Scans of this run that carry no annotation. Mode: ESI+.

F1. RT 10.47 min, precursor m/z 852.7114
163.1508 = 4
199.1672 = 10
229.1976 = 4
243.1521 = 5
283.2612 = 100
284.2693 = 21
285.2629 = 7
309.2359 = 4
309.2747 = 7
327.2756 = 4
328.3004 = 4
493.0950 = 4
556.3627 = 5
597.4407 = 4
782.5932 = 4
849.6695 = 8
850.7015 = 7
852.7099 = 27

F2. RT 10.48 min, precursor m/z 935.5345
115.0757 = 6
117.0881 = 4
159.1130 = 4
177.1119 = 7
308.2751 = 4
395.0255 = 25
396.0264 = 6
413.0342 = 21
469.0899 = 11
470.1024 = 6
525.1573 = 10
581.2200 = 8
591.4286 = 4
655.2943 = 8
656.2951 = 5
841.5015 = 5
933.6583 = 4
935.5356 = 100

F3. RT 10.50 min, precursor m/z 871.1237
117.0910 = 66
157.1205 = 45
159.1372 = 26
175.1320 = 71
186.1233 = 42
215.1452 = 63
233.1730 = 100
244.1641 = 38
270.7073 = 26
273.1863 = 38
291.2144 = 33
331.2355 = 30
349.2573 = 27
407.2989 = 27
447.2946 = 34
868.6384 = 47
869.1476 = 27
871.1253 = 96

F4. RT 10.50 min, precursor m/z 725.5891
117.0919 = 5
186.1284 = 3
199.1685 = 49
200.1687 = 4
283.2604 = 11
284.2679 = 7
313.1907 = 3
389.2436 = 3
409.2570 = 3
447.2875 = 4
448.2967 = 3
505.3313 = 6
525.3532 = 4
621.4224 = 4
679.4592 = 4
680.4532 = 4
722.5615 = 3
725.5879 = 100

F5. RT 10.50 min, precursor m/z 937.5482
305.8652 = 1
307.2608 = 2
395.0288 = 2
413.0329 = 3
469.1021 = 2
470.0987 = 3
525.1577 = 2
526.1674 = 3
527.1720 = 1
767.4139 = 2
873.5958 = 1
879.4631 = 1
882.4905 = 2
934.6221 = 2
934.6953 = 1
935.5355 = 28
935.6567 = 1
937.5482 = 100

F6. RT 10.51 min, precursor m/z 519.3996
107.0924 = 9
136.1220 = 7
171.1373 = 30
185.1492 = 13
186.1615 = 9
231.1302 = 6
233.1170 = 29
235.1288 = 100
236.1345 = 13
255.2312 = 7
377.2098 = 5
517.3116 = 9
517.3833 = 20
519.4008 = 30

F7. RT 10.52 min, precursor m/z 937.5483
133.0814 = 1
275.1649 = 1
279.2311 = 1
283.2614 = 3
307.2614 = 1
395.0268 = 2
396.0256 = 2
413.0308 = 3
414.0350 = 2
469.0947 = 2
470.1017 = 2
525.1583 = 2
526.1553 = 2
768.4184 = 1
881.4933 = 2
935.5330 = 36
935.7204 = 1
937.5486 = 100

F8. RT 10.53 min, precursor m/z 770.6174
111.1180 = 4
117.0930 = 5
133.0891 = 4
184.0742 = 7
199.1691 = 77
200.1694 = 15
243.2020 = 7
283.2584 = 5
284.2661 = 5
293.2082 = 4
408.3366 = 4
411.3629 = 5
531.4112 = 4
767.5790 = 6
767.6303 = 9
768.5897 = 8
768.6351 = 9
770.6197 = 100

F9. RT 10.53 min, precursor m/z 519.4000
108.0962 = 6
111.1144 = 4
125.0952 = 6
133.1089 = 5
142.0780 = 6
152.9959 = 5
171.1376 = 11
175.1131 = 5
186.1543 = 5
217.1169 = 9
233.1163 = 17
234.1207 = 6
235.1304 = 100
236.1284 = 4
337.1017 = 5
517.3748 = 4
517.4123 = 6
519.4077 = 32

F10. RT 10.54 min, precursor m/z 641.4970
109.1022 = 8
117.0952 = 6
136.1177 = 6
183.1019 = 8
199.1726 = 9
200.1711 = 8
233.0883 = 7
293.2079 = 6
309.2744 = 6
313.2732 = 7
325.1952 = 17
331.2235 = 8
337.1006 = 16
337.2398 = 5
505.3814 = 8
639.4679 = 9
639.5594 = 5
641.4942 = 100

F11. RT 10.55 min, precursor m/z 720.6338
115.0752 = 6
117.0924 = 5
157.1200 = 5
175.1324 = 16
199.1672 = 19
233.1758 = 13
234.1762 = 5
251.1852 = 4
283.2611 = 100
284.2662 = 22
291.2195 = 9
389.2510 = 5
505.3211 = 5
621.4147 = 4
679.4477 = 5
717.4926 = 7
718.4954 = 5
720.6328 = 54

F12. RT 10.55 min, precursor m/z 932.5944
393.0060 = 21
395.0209 = 99
411.0174 = 21
413.0324 = 86
414.0343 = 26
451.0870 = 14
467.0801 = 11
469.0985 = 100
523.1412 = 13
525.1571 = 96
526.1615 = 33
581.2196 = 32
599.2349 = 15
653.2812 = 12
655.2962 = 29
656.3038 = 13
711.3539 = 34
841.4931 = 17

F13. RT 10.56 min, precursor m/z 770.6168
184.0764 = 8
199.1688 = 73
200.1680 = 10
221.1518 = 4
260.2363 = 9
283.2577 = 19
284.2598 = 7
323.1808 = 5
337.1018 = 7
365.1371 = 8
415.2533 = 5
443.3302 = 4
572.5244 = 4
751.5898 = 5
767.6003 = 8
767.6578 = 7
768.6133 = 17
770.6153 = 100

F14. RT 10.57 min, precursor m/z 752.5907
90.9783 = 25
99.0476 = 26
145.0982 = 25
181.1293 = 24
226.9473 = 59
227.2047 = 100
228.2018 = 32
251.1794 = 30
283.2639 = 41
295.1895 = 25
309.1823 = 40
310.2798 = 31
457.3149 = 31
608.5679 = 23
749.5153 = 47
749.5728 = 48
750.5285 = 24
750.5746 = 23

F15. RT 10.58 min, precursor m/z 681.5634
117.0896 = 2
199.1691 = 57
200.1717 = 10
264.1660 = 2
283.2552 = 2
284.2658 = 6
337.1027 = 22
338.1099 = 4
361.2317 = 2
365.1346 = 47
365.1840 = 2
366.1367 = 7
367.1548 = 2
401.2303 = 3
454.3147 = 2
679.4775 = 4
679.5450 = 2
681.5620 = 100

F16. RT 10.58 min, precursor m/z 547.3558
90.9779 = 11
95.0850 = 6
123.0776 = 5
137.1314 = 4
199.1806 = 4
235.1308 = 11
261.1461 = 54
262.1488 = 6
263.1526 = 4
275.1661 = 10
278.2390 = 4
289.1719 = 8
389.2919 = 4
439.2621 = 7
479.3709 = 100
480.3747 = 35
537.2245 = 4
545.4193 = 17

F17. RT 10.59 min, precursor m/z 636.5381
89.0324 = 3
133.0977 = 4
199.1680 = 100
200.1714 = 12
211.0931 = 2
227.1988 = 6
263.1231 = 3
293.2042 = 3
309.2708 = 3
325.1982 = 4
329.9823 = 3
337.0983 = 2
423.3604 = 2
617.4668 = 3
633.4591 = 5
633.5129 = 3
634.4632 = 5
636.5433 = 6

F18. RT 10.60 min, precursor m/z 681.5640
90.9788 = 2
95.0857 = 3
123.1176 = 2
199.1682 = 100
200.1731 = 12
201.1768 = 1
227.1977 = 3
267.1575 = 2
283.2596 = 3
284.2640 = 4
337.1025 = 18
338.1112 = 5
365.1355 = 43
366.1389 = 11
367.1409 = 2
401.2239 = 2
678.5292 = 2
681.5635 = 89

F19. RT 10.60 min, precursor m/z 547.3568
107.0838 = 6
123.0804 = 5
171.1523 = 5
199.1660 = 8
203.1746 = 6
223.1651 = 10
235.1257 = 9
257.2076 = 14
261.1432 = 63
262.1479 = 10
263.1625 = 8
275.1585 = 5
289.1893 = 7
337.1022 = 11
479.3682 = 100
480.3702 = 38
481.3816 = 11
545.4124 = 35

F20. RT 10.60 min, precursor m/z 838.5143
149.0934 = 12
293.1369 = 14
309.2810 = 18
310.2835 = 21
320.1766 = 9
446.2873 = 11
513.3900 = 30
793.5581 = 21
827.5329 = 12
834.7001 = 17
835.5298 = 9
835.6183 = 15
835.7003 = 34
836.0477 = 56
836.5480 = 48
836.6523 = 11
836.7192 = 13
838.5157 = 100

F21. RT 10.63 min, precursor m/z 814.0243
133.0870 = 42
177.1110 = 37
221.1383 = 17
244.1641 = 16
513.3978 = 64
514.4007 = 49
557.4115 = 56
634.5662 = 26
635.5823 = 15
652.5858 = 96
653.5893 = 40
810.6935 = 25
811.5345 = 65
811.6211 = 20
811.6647 = 21
812.0358 = 18
812.0630 = 22
814.0206 = 100

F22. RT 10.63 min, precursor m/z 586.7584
115.0744 = 21
117.0919 = 100
157.1213 = 46
175.1312 = 75
186.1234 = 38
215.1430 = 28
233.1691 = 36
313.1976 = 25
329.2050 = 32
331.2091 = 35
380.2547 = 25
389.2457 = 78
438.7921 = 23
447.2933 = 86
505.3317 = 43
563.3853 = 29
564.3630 = 26
583.4547 = 46

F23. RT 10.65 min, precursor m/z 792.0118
177.1125 = 21
221.1360 = 27
249.1083 = 21
293.1378 = 44
309.2773 = 89
310.2820 = 12
337.1044 = 17
513.3937 = 58
514.3979 = 29
557.4144 = 36
558.4189 = 20
565.8289 = 17
783.4873 = 17
788.5887 = 21
789.5334 = 39
789.6370 = 13
790.0264 = 30
792.0114 = 100

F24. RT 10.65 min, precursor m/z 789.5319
133.0855 = 51
177.1114 = 28
199.1281 = 24
283.1701 = 19
293.1461 = 21
309.2823 = 100
310.2778 = 29
337.1060 = 28
513.3913 = 98
514.3851 = 30
557.4208 = 52
558.4218 = 18
781.0122 = 29
785.5472 = 20
785.6213 = 22
786.6134 = 35
787.5848 = 59
789.5371 = 48

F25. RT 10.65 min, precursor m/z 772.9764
166.0888 = 5
175.0670 = 5
178.1150 = 6
226.9479 = 11
232.1267 = 6
249.1145 = 5
283.1738 = 5
513.3923 = 21
514.3975 = 10
546.3013 = 6
557.4222 = 19
558.4178 = 11
769.6130 = 100
770.0002 = 19
770.4938 = 22
770.6171 = 98
770.9894 = 9
772.9785 = 86

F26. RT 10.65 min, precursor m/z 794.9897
149.0939 = 14
166.0883 = 15
177.1056 = 19
293.1369 = 23
309.2755 = 19
337.1014 = 47
513.3879 = 46
514.3990 = 15
515.3967 = 14
557.4169 = 40
558.4165 = 17
791.5770 = 18
791.6736 = 40
792.0164 = 45
792.5239 = 69
792.6791 = 26
793.0070 = 23
794.9862 = 100

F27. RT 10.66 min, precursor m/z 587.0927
153.0888 = 32
175.1343 = 44
233.1733 = 53
331.2068 = 31
365.1287 = 38
371.2366 = 42
389.2523 = 69
411.3610 = 81
412.3632 = 49
447.2969 = 100
448.2935 = 35
503.3140 = 33
505.3287 = 48
563.3815 = 44
565.3806 = 31
583.4584 = 44
584.4478 = 63
585.4585 = 94

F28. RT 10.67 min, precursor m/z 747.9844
133.0850 = 40
149.0956 = 18
177.1116 = 40
188.1034 = 17
221.1375 = 19
232.1290 = 20
249.1096 = 25
293.1362 = 39
309.2803 = 75
310.2836 = 22
513.3933 = 100
514.3954 = 35
557.4180 = 40
558.4275 = 21
745.5131 = 30
745.5911 = 17
746.0140 = 17
747.9827 = 40

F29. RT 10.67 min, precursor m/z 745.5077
133.0850 = 18
149.0964 = 22
177.1123 = 21
222.1390 = 9
227.1363 = 11
243.1512 = 12
249.1114 = 23
293.1378 = 24
309.2778 = 100
310.2831 = 26
397.2381 = 13
513.3959 = 42
514.3952 = 19
557.4182 = 22
736.9902 = 14
741.5670 = 17
742.5598 = 11
743.5633 = 18

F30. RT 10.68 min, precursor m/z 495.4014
90.9753 = 3
95.0840 = 4
97.0661 = 4
105.0062 = 6
121.0601 = 4
163.0698 = 14
185.0820 = 4
206.8834 = 4
228.2019 = 4
274.9700 = 4
297.2713 = 6
297.3365 = 4
337.1149 = 4
475.4062 = 3
495.4003 = 100

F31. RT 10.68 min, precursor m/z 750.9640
166.0908 = 10
226.9484 = 18
239.1466 = 10
249.1088 = 17
309.2816 = 28
310.2856 = 11
312.2846 = 10
513.3982 = 44
515.4025 = 12
557.4241 = 22
739.9639 = 9
747.5320 = 11
747.6497 = 17
747.9744 = 23
748.4875 = 29
748.5696 = 16
748.9821 = 18
750.9699 = 100

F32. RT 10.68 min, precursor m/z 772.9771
133.0829 = 4
144.0755 = 4
157.0825 = 4
221.1376 = 6
239.1496 = 4
249.1115 = 5
283.1714 = 7
408.3653 = 7
513.3901 = 10
557.4196 = 9
558.4283 = 4
769.5283 = 7
769.6136 = 100
769.9791 = 7
770.4932 = 10
770.6135 = 99
771.0159 = 7
772.9681 = 26

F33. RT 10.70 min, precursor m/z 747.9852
133.0798 = 11
166.0872 = 9
177.1116 = 10
184.0717 = 16
249.1106 = 13
276.1527 = 11
293.1387 = 20
294.1384 = 9
309.2762 = 100
310.2830 = 11
445.2292 = 8
513.3917 = 43
514.3937 = 13
557.4199 = 20
558.4252 = 10
744.5655 = 9
745.5195 = 28
747.9756 = 21

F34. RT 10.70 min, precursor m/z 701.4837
157.0853 = 14
177.1141 = 21
210.1148 = 10
221.1423 = 8
232.1268 = 9
249.1118 = 31
283.1782 = 10
293.1353 = 19
309.2791 = 100
310.2767 = 12
513.3937 = 44
514.4008 = 25
531.4046 = 7
557.4231 = 16
685.4420 = 8
698.5522 = 26
699.4795 = 16
699.5369 = 18

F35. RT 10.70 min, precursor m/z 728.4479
149.0951 = 4
199.1640 = 4
200.1710 = 3
216.9213 = 4
249.1162 = 5
293.1361 = 5
513.3871 = 11
514.4017 = 6
557.4150 = 4
558.4329 = 3
724.5714 = 4
725.5870 = 100
725.8315 = 8
725.9658 = 7
726.1522 = 7
726.5012 = 9
726.5895 = 45
728.4476 = 28

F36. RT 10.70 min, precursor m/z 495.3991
105.0335 = 7
107.0849 = 4
137.1320 = 10
150.0610 = 4
161.0926 = 5
163.0731 = 9
164.0788 = 9
191.1100 = 5
207.1348 = 7
243.1316 = 4
268.1246 = 4
297.2768 = 7
349.1104 = 5
365.1276 = 4
427.3322 = 4
481.3763 = 4
495.3980 = 100

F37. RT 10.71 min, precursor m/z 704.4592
133.0878 = 16
149.0977 = 12
177.1118 = 12
239.1482 = 10
249.1087 = 17
293.1360 = 25
309.2759 = 100
310.2806 = 23
311.2826 = 10
365.1344 = 84
366.1375 = 19
513.3928 = 43
557.4226 = 29
701.3847 = 13
701.4984 = 48
702.5005 = 20
702.6236 = 25
704.4544 = 17

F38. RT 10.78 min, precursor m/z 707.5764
119.0857 = 3
124.9992 = 3
133.0831 = 4
145.1026 = 3
281.2785 = 3
283.2560 = 5
291.2155 = 4
309.2772 = 5
337.1140 = 7
365.1349 = 100
366.1422 = 20
368.0691 = 3
415.2959 = 4
419.2441 = 4
704.5031 = 5
704.5331 = 5
705.5212 = 9
707.5764 = 77

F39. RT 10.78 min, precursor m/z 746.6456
133.0830 = 5
149.1006 = 8
184.0735 = 4
185.0744 = 4
309.2765 = 100
310.2776 = 22
311.2813 = 4
337.1046 = 6
461.2488 = 6
487.3064 = 7
489.3172 = 4
743.5146 = 9
743.5301 = 10
743.5743 = 11
743.6288 = 4
744.4861 = 7
744.5586 = 8
746.6564 = 8

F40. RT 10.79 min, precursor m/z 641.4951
151.1103 = 3
193.1212 = 3
199.1698 = 4
200.1739 = 4
201.1768 = 3
227.2013 = 2
233.0769 = 2
289.1704 = 2
325.1999 = 9
326.2002 = 2
337.1021 = 7
343.2232 = 2
361.1924 = 2
638.5350 = 16
639.4277 = 3
639.4677 = 6
639.5422 = 4
641.4965 = 100

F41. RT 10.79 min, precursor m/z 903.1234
157.1226 = 16
175.1312 = 14
215.1428 = 18
233.1738 = 15
244.1666 = 19
273.1846 = 17
389.2499 = 21
447.2928 = 24
505.3349 = 15
621.4209 = 17
899.1489 = 14
899.6320 = 14
899.6806 = 15
900.1425 = 37
900.6486 = 62
901.1381 = 28
901.6198 = 28
903.1229 = 100

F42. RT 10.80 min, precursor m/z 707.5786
95.0838 = 5
225.0581 = 5
238.2226 = 5
266.2533 = 5
299.0831 = 5
309.2776 = 9
310.2795 = 8
316.2006 = 5
331.2452 = 4
351.1920 = 5
365.1331 = 100
366.1385 = 32
564.5335 = 5
641.5038 = 7
704.0092 = 4
704.5042 = 9
705.5390 = 21
707.5850 = 94

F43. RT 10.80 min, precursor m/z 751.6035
133.0865 = 4
175.1314 = 6
263.1855 = 4
283.2542 = 4
307.1917 = 5
307.2582 = 6
309.2856 = 5
310.2798 = 12
311.2820 = 6
325.1947 = 4
391.2100 = 4
411.3675 = 5
679.4556 = 4
747.5735 = 3
748.5865 = 5
749.5106 = 6
749.6033 = 7
751.6060 = 100

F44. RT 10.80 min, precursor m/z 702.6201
149.0964 = 5
236.2333 = 4
251.1279 = 3
264.2668 = 16
265.2715 = 3
282.2799 = 7
309.2769 = 100
310.2834 = 19
319.1839 = 3
325.2749 = 3
365.1376 = 7
417.2223 = 11
520.5047 = 6
631.4385 = 3
699.4774 = 5
699.5359 = 6
700.5412 = 7
702.6156 = 5

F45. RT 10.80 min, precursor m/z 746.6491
233.1723 = 4
249.1069 = 3
262.2489 = 4
263.2489 = 4
293.2052 = 4
309.2786 = 100
310.2859 = 10
325.1888 = 3
337.1033 = 4
365.1393 = 4
489.3251 = 3
513.3928 = 5
557.4107 = 4
558.4332 = 3
743.5057 = 13
743.5660 = 12
744.5167 = 6
746.6492 = 5

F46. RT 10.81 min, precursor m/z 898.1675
115.0747 = 41
117.0923 = 62
157.1227 = 63
175.1310 = 100
186.1234 = 54
233.1745 = 95
244.1644 = 41
273.1881 = 35
291.2177 = 70
447.2925 = 31
505.3339 = 41
679.4634 = 34
737.5062 = 44
853.5886 = 33
894.7224 = 44
895.7385 = 34
896.6529 = 31
898.1676 = 70

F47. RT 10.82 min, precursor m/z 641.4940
95.0859 = 5
158.9627 = 3
175.1096 = 4
193.1228 = 4
199.1660 = 5
200.1747 = 6
313.2752 = 4
325.1953 = 17
337.1013 = 14
338.1028 = 4
343.2259 = 7
383.2191 = 3
571.4243 = 7
637.5343 = 3
638.5410 = 25
639.4673 = 4
639.5396 = 16
641.4960 = 100

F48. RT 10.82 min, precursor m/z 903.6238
117.0913 = 48
175.1308 = 22
186.1238 = 33
215.1461 = 33
233.1729 = 23
244.1680 = 28
273.1873 = 36
302.2082 = 26
389.2579 = 26
447.2975 = 33
737.4999 = 47
795.5416 = 28
900.1400 = 82
900.6470 = 83
901.1431 = 64
901.6393 = 36
902.1137 = 26
903.6286 = 100

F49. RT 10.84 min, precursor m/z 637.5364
96.0877 = 2
162.1044 = 2
199.1688 = 40
200.1747 = 8
227.2049 = 3
229.0850 = 3
283.2679 = 2
285.2688 = 3
325.2014 = 8
337.1002 = 14
339.2868 = 2
383.2214 = 4
592.1077 = 2
634.4715 = 3
634.5206 = 4
635.4850 = 4
635.5222 = 8
637.5335 = 100

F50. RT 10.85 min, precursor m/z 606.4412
115.0792 = 27
117.0915 = 42
157.1241 = 55
175.1307 = 100
215.1457 = 38
233.1727 = 44
291.2106 = 39
318.1822 = 25
331.2072 = 31
365.1332 = 28
380.2415 = 26
389.2481 = 57
445.2818 = 30
447.2912 = 91
505.3352 = 32
563.3710 = 39
603.4562 = 67
604.4545 = 66

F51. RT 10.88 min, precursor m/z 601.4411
133.1008 = 1
309.2738 = 1
315.1540 = 2
317.1711 = 100
318.1750 = 15
319.1847 = 5
345.2065 = 1
365.1302 = 2
411.3581 = 10
412.3731 = 3
447.2850 = 2
505.3320 = 1
597.4641 = 1
598.4747 = 8
599.4299 = 3
599.4709 = 6
601.4415 = 29

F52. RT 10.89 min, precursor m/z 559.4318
107.0493 = 2
109.1002 = 2
127.1154 = 4
130.1577 = 3
219.1418 = 2
227.0163 = 2
261.1445 = 10
275.0545 = 2
275.1599 = 100
276.1621 = 16
301.1793 = 2
303.1927 = 7
355.2858 = 3
356.2800 = 3
557.4136 = 4
557.4587 = 2
557.4995 = 3
559.4330 = 15

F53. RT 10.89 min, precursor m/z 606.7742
115.0776 = 46
117.0908 = 100
157.1210 = 55
175.1326 = 65
186.1234 = 59
233.1743 = 67
255.1605 = 38
291.2156 = 47
389.2477 = 85
438.2875 = 27
447.2924 = 88
467.3065 = 30
505.3322 = 82
561.3505 = 45
563.3730 = 60
564.3759 = 39
603.4544 = 69
604.4588 = 38

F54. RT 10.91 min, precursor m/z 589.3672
81.0758 = 6
127.1112 = 6
153.0887 = 6
199.1685 = 100
200.1768 = 9
227.1975 = 10
303.1909 = 26
305.1693 = 14
327.2461 = 10
349.2302 = 11
355.2810 = 38
356.2823 = 7
377.2635 = 14
378.2700 = 5
521.3770 = 54
522.3821 = 21
523.3909 = 9
587.4207 = 23

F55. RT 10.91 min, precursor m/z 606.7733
117.0917 = 59
157.1200 = 34
175.1330 = 72
186.1223 = 41
233.1742 = 56
273.1836 = 26
291.2149 = 38
302.2080 = 31
319.1850 = 52
389.2487 = 66
390.2559 = 27
409.2736 = 39
447.2935 = 100
503.3131 = 27
505.3304 = 95
563.3774 = 62
603.4473 = 46
604.4612 = 26

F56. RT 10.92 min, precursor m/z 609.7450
117.0905 = 35
175.1314 = 21
233.1725 = 30
313.2051 = 19
331.2046 = 22
351.2260 = 14
371.2365 = 17
380.2426 = 30
389.2461 = 43
438.2869 = 25
447.2892 = 60
467.3080 = 21
503.3257 = 15
505.3291 = 36
563.3763 = 43
564.3719 = 20
607.4664 = 26
609.7431 = 100

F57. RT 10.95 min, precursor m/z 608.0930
99.0800 = 21
117.0911 = 42
175.1321 = 74
186.1220 = 39
215.1436 = 32
233.1761 = 61
291.2177 = 30
313.1981 = 25
331.2050 = 36
389.2499 = 100
447.2898 = 92
448.3002 = 20
467.3139 = 24
505.3343 = 84
561.3576 = 17
563.3759 = 81
605.4349 = 18
605.4698 = 18

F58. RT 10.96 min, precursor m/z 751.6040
133.0836 = 6
173.0420 = 4
177.1315 = 4
181.1222 = 4
227.2007 = 51
239.1398 = 5
271.2281 = 4
283.2629 = 6
309.2772 = 15
310.2820 = 15
311.2846 = 6
325.1804 = 4
688.5063 = 4
747.5354 = 4
748.6088 = 6
749.5358 = 10
749.5923 = 9
751.6033 = 100

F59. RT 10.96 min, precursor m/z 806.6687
87.0455 = 5
165.0817 = 5
173.1342 = 6
283.2629 = 50
307.2619 = 100
308.2656 = 16
309.2795 = 14
323.2591 = 21
324.2574 = 5
351.3083 = 6
367.3488 = 4
527.3998 = 6
530.3959 = 4
607.4569 = 4
802.5867 = 8
802.6384 = 7
803.6110 = 10
804.6729 = 9

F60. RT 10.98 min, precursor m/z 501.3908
100.0928 = 3
111.0840 = 3
141.1102 = 3
147.1189 = 7
184.8874 = 3
194.1540 = 3
199.1683 = 100
205.1574 = 2
255.2346 = 3
263.0581 = 4
341.2059 = 4
464.4158 = 3
501.3947 = 35

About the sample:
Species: Homo sapiens
Mass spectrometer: maXis
Study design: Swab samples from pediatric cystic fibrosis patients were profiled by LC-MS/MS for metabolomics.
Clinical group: pediatric cystic fibrosis
Method: maXis LC-MS/MS
Data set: Pediatric CF samples
MassIVE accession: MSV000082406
